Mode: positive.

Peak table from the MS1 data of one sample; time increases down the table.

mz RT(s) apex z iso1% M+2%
115.966 407 1.8e1 - - -
145.925 407 1.6e1 - - -
159.958 408 1.9e1 - - -
236.935 408 1.2e1 - - -
111.980 408 2.4e1 - - -
171.991 408 1.7e1 - - -
241.878 408 1.3e1 - - -
114.968 410 1.4e1 - - -
141.958 411 3.9e1 - - -
158.002 411 1.6e1 - - -
110.014 412 2.1e1 - - -
303.889 413 1.1e1 - - -
171.990 414 1.2e1 - - -
111.981 415 2.8e1 - - -
111.516 415 1.2e1 - - -
241.877 415 1.1e1 - - -
112.517 415 1.0e1 - - -
141.955 416 3.7e1 - - -
112.011 417 4.0e1 - - -
159.955 419 1.4e1 - - -
117.928 420 1.3e1 - - -
186.953 421 5.4e1 - - -
141.955 423 4.0e1 - - -
169.977 423 1.9e1 - - -
159.961 424 1.3e1 - - -
110.014 425 2.3e1 - - -
100.509 425 1.6e1 - - -
156.957 425 1.3e1 - - -
100.505 425 2.2e1 - - -
549.132 426 1.0e1 - - -
145.926 426 1.6e1 - - -
301.063 426 1.6e1 - - -
383.144 427 6.2e1 - - -
149.128 427 3.6e1 - - -
154.979 427 1.3e1 - - -
213.140 427 1.7e1 - - -
681.406 427 1.6e1 - - -
346.245 427 1.4e1 - - -
266.056 428 5.4e1 - - -
365.133 428 3.2e1 - - -
257.185 428 2.6e1 - - -
159.116 428 2.1e1 - - -
177.123 428 2.3e1 - - -
387.139 428 1.8e1 - - -
156.965 428 1.6e1 - - -
235.172 429 1.8e1 - - -
360.266 430 3.8e1 - - -
143.955 430 1.1e1 - - -
139.984 431 1.8e1 - - -
276.198 432 4.7e1 - - -
497.127 432 2.1e1 1 29 -
114.969 432 1.0e1 - - -
311.212 432 1.3e1 - - -
301.059 433 1.7e1 - - -
527.146 434 5.2e1 - - -
115.964 434 1.7e1 - - -
143.960 434 1.2e1 - - -
111.517 435 1.4e1 - - -
115.960 436 1.9e1 - - -
169.970 436 1.4e1 - - -
114.967 439 1.6e1 - - -
110.017 440 2.2e1 - - -
128.949 441 6.6e1 - - -
139.983 441 1.7e1 - - -
528.159 441 1.4e1 - - -
110.013 442 3.0e1 - - -
157.997 443 1.7e1 - - -
303.871 443 1.0e1 - - -
169.973 444 1.8e1 1 17 -
171.995 444 1.3e1 - - -
154.981 444 1.2e1 - - -
186.953 445 5.6e1 - - -
241.879 445 1.3e1 - - -
140.997 446 1.0e1 - - -
143.957 447 1.3e1 - - -
117.961 447 1.0e1 - - -
102.021 447 1.0e1 - - -
141.955 448 4.9e1 - - -
184.975 448 1.0e1 - - -
156.967 449 1.5e1 - - -
113.961 449 6.9e1 - - -
111.981 450 2.8e1 - - -
115.962 451 1.3e1 - - -
266.052 452 6.3e1 - - -
366.143 452 6.1e1 - - -
715.396 452 3.8e1 - - -
135.109 452 1.6e1 - - -
149.130 452 3.6e1 - - -
133.101 452 1.4e1 - - -
241.880 452 1.4e1 - - -
112.954 452 1.3e1 - - -
385.163 453 4.5e1 - - -
159.113 453 2.4e1 - - -
167.136 453 1.0e1 - - -
145.925 454 1.7e1 - - -
717.392 454 1.8e1 - - -
387.158 455 3.0e1 - - -
169.976 455 2.1e1 - - -
158.000 455 1.5e1 - - -
171.990 456 1.7e1 - - -
